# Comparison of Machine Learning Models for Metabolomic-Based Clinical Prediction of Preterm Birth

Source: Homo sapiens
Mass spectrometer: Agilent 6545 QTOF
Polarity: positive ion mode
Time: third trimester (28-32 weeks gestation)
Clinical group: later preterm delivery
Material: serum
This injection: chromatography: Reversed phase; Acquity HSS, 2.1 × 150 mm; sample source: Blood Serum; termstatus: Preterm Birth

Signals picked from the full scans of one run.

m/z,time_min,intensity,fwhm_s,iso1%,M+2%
483.241,7.43,7.0e2,4,-,-
191.996,7.43,6.5e2,6,-,-
393.079,7.43,5.0e2,6,-,-
188.000,7.44,2.5e3,7,-,-
248.117,7.44,2.1e3,4,27,-
355.194,7.44,2.0e3,3,37,-
190.001,7.44,1.7e3,6,-,-
475.256,7.44,1.7e3,4,-,-
356.194,7.44,1.6e3,4,44,-
405.077,7.44,1.5e3,5,-,-
257.105,7.44,1.4e3,4,-,-
183.069,7.44,1.4e3,4,-,-
456.283,7.44,1.3e3,4,34,-
366.181,7.44,1.2e3,4,36,-
369.188,7.44,1.1e3,7,-,-
357.192,7.44,1.1e3,4,45,-
243.941,7.44,1.1e3,3,-,-
511.232,7.44,9.2e2,4,-,-
623.229,7.44,7.8e2,4,-,-
259.136,7.44,6.8e2,3,-,-
399.185,7.44,6.7e2,4,-,-
525.254,7.44,5.6e2,4,-,-
260.930,7.44,5.6e2,4,-,-
410.069,7.44,5.3e2,4,-,-
277.921,7.44,4.8e2,5,-,-
90.977,7.44,4.8e2,11,-,-
481.273,7.44,3.5e3,4,20,-
107.967,7.44,2.5e3,4,-,-
388.087,7.44,2.3e3,4,18,-
349.156,7.44,1.7e3,5,-,-
365.123,7.44,1.5e3,4,-,-
319.082,7.44,1.4e3,5,-,-
512.202,7.44,1.3e3,4,-,-
373.663,7.44,1.0e3,5,67,-
606.238,7.44,9.5e2,4,-,-
350.218,7.44,8.7e2,3,45,-
226.950,7.44,6.1e2,5,-,-
376.183,7.44,5.7e2,4,-,-
377.191,7.44,4.8e2,5,-,-
230.143,7.45,3.1e3,4,-,-
371.097,7.45,2.9e3,5,-,-
109.101,7.45,1.4e3,8,-,-
325.092,7.45,1.3e3,5,-,-
482.738,7.45,1.2e3,4,-,-
145.122,7.45,9.2e2,4,-,-
488.225,7.45,7.7e2,3,37,-
240.630,7.45,6.4e2,4,-,-
574.173,7.45,6.0e2,6,-,-
456.074,7.45,5.7e2,5,-,-
179.070,7.45,5.4e2,8,-,-
473.065,7.45,5.2e2,5,-,-
299.146,7.45,4.9e2,7,-,-
309.127,7.45,3.1e3,6,-,-
276.156,7.45,1.9e3,4,-,-
589.248,7.45,6.6e2,5,-,-
175.080,7.46,9.6e2,10,-,-
505.284,7.46,4.8e2,4,-,-
257.171,7.47,4.9e2,4,-,-
245.114,7.48,3.2e3,3,-,-
172.028,7.48,2.1e3,9,-,-
369.222,7.48,8.2e2,4,-,-
387.233,7.48,6.6e2,8,-,-
331.187,7.48,4.9e2,12,-,-
318.075,7.48,1.4e3,9,-,-
290.268,7.48,1.4e3,4,-,-
392.728,7.48,1.3e3,6,-,-
292.189,7.48,1.0e3,4,-,-
313.096,7.48,1.0e3,8,-,-
315.177,7.48,8.1e2,8,-,-
155.106,7.48,6.8e2,4,-,-
361.197,7.48,6.5e2,9,-,-
223.130,7.48,6.0e2,8,-,-
409.182,7.49,9.3e2,5,-,-
289.139,7.49,8.4e2,4,-,-
359.202,7.49,7.7e2,7,-,-
417.159,7.49,5.9e2,2,-,-
333.181,7.49,5.0e2,5,-,-
150.071,7.49,3.0e3,9,17,-
310.200,7.49,1.0e3,4,-,-
185.154,7.49,9.1e2,5,-,-
355.171,7.49,7.4e2,5,-,-
211.169,7.49,6.9e2,4,-,-
261.145,7.50,8.1e2,9,-,-
393.228,7.50,6.7e2,7,-,-
303.155,7.50,5.4e2,4,-,-
343.206,7.50,5.1e2,6,-,-
280.188,7.50,5.0e2,2,-,-
304.150,7.50,4.9e2,8,-,-
251.124,7.50,2.5e3,11,13,-
293.135,7.50,1.2e3,5,-,-
313.197,7.50,1.0e3,6,-,-
353.156,7.50,5.9e2,5,-,-
365.155,7.50,5.8e2,7,-,-
293.171,7.51,1.2e3,9,-,-
311.146,7.51,7.7e2,8,-,-
385.182,7.51,5.3e2,10,-,-
259.132,7.52,7.2e2,4,-,-
263.161,7.52,2.3e3,4,17,-
261.169,7.52,1.3e3,3,-,-
229.142,7.52,6.3e2,4,-,-
243.159,7.53,1.8e3,4,19,-
211.131,7.53,1.4e3,5,-,-
163.112,7.53,9.9e2,4,-,-
295.186,7.53,8.1e2,7,-,-
403.229,7.54,6.8e2,12,38,-
139.111,7.54,4.8e2,7,-,-
594.357,7.54,7.3e2,9,-,-
233.105,7.55,1.9e3,3,17,-
550.330,7.55,1.4e3,9,-,-
484.793,7.55,1.0e3,9,-,-
462.278,7.55,2.2e3,9,43,-
418.252,7.55,1.9e3,10,-,-
309.144,7.55,8.0e2,5,-,-
288.252,7.55,5.3e2,4,-,-
179.104,7.55,4.9e2,4,-,-
440.265,7.56,2.1e3,10,-,-
506.304,7.56,1.8e3,9,45,-
681.437,7.56,1.1e3,10,37,-
572.344,7.56,9.8e2,7,57,-
725.463,7.56,8.8e2,9,-,-
321.164,7.56,7.3e2,4,-,-
206.151,7.57,1.1e3,3,-,-
212.088,7.57,7.6e2,4,-,-
272.258,7.57,5.5e2,4,-,-
484.291,7.57,1.9e3,10,-,-
447.255,7.57,7.5e2,15,-,-
396.741,7.57,6.1e2,11,-,-
769.489,7.57,5.7e2,10,-,-
616.369,7.57,5.2e2,7,-,-
451.228,7.57,5.1e2,5,-,-
393.187,7.58,2.6e3,3,19,-
367.210,7.58,2.0e3,3,22,-
232.601,7.58,6.0e2,3,-,-
528.318,7.58,1.4e3,9,62,-
219.135,7.58,6.2e2,6,-,-
593.385,7.58,5.0e2,9,-,-
396.239,7.59,1.5e3,9,-,-
440.767,7.59,9.4e2,9,-,-
637.411,7.59,8.5e2,9,-,-
410.288,7.59,5.8e2,3,-,-
302.213,7.60,1.9e3,3,19,-
374.226,7.60,1.0e3,8,37,-
418.754,7.60,9.1e2,9,-,-
329.157,7.60,5.4e2,6,-,-
550.832,7.60,6.1e2,10,-,-
239.161,7.61,5.3e2,4,-,-
239.124,7.61,2.4e3,4,-,-
148.562,7.61,8.6e2,4,-,-
199.132,7.61,8.0e2,3,-,-
405.249,7.61,7.0e2,2,-,-
136.059,7.61,4.8e2,4,-,-
289.176,7.62,6.8e2,4,-,-
281.135,7.64,1.5e3,6,-,-
185.154,7.64,4.8e2,4,-,-
172.169,7.65,6.4e2,5,-,-
409.217,7.65,1.5e3,5,23,-
125.986,7.66,2.9e3,131,-,-
335.182,7.66,1.4e3,4,-,-
469.268,7.66,5.0e2,13,-,-
304.283,7.66,5.8e2,6,-,-
425.242,7.66,5.3e2,13,-,-
288.288,7.67,7.4e2,4,-,-
286.143,7.68,1.8e3,3,24,-
132.003,7.68,1.6e3,87,-,-
249.109,7.68,6.1e2,4,-,-
98.096,7.69,3.5e3,4,-,-
307.150,7.69,3.0e3,4,18,-
89.507,7.69,2.2e3,85,-,-
277.140,7.69,1.3e3,6,-,-
186.091,7.69,5.5e2,2,-,-
285.168,7.69,1.3e3,4,-,-
315.215,7.70,1.9e3,6,18,-
68.993,7.70,1.7e3,55,-,-
267.156,7.70,8.6e2,6,-,-
198.185,7.70,5.9e2,5,-,-
182.575,7.70,4.9e2,3,-,-
228.195,7.71,3.2e3,9,15,-
101.950,7.71,1.5e3,130,-,-
289.140,7.71,1.2e3,4,-,-
206.117,7.71,1.2e3,5,-,-
203.104,7.71,1.3e3,4,-,-
519.290,7.71,1.1e3,3,31,-
181.122,7.71,7.4e2,3,-,-
263.124,7.71,5.7e2,9,-,-
343.294,7.71,5.7e2,3,-,-
491.281,7.71,5.5e2,12,-,-
395.202,7.72,8.0e2,5,-,-
147.030,7.72,7.9e2,132,-,-
541.272,7.72,5.3e2,4,-,-
279.156,7.73,1.6e3,6,20,-
268.187,7.73,1.3e3,8,-,-
241.177,7.73,6.1e2,3,-,-
288.645,7.73,5.4e2,6,-,-
253.140,7.73,6.8e2,5,-,-
397.182,7.73,6.0e2,9,-,-
231.062,7.74,8.6e2,3,-,-
383.166,7.74,4.9e2,7,-,-
369.225,7.74,4.8e2,17,-,-
271.189,7.75,1.9e3,3,-,-
237.145,7.75,1.2e3,7,-,-
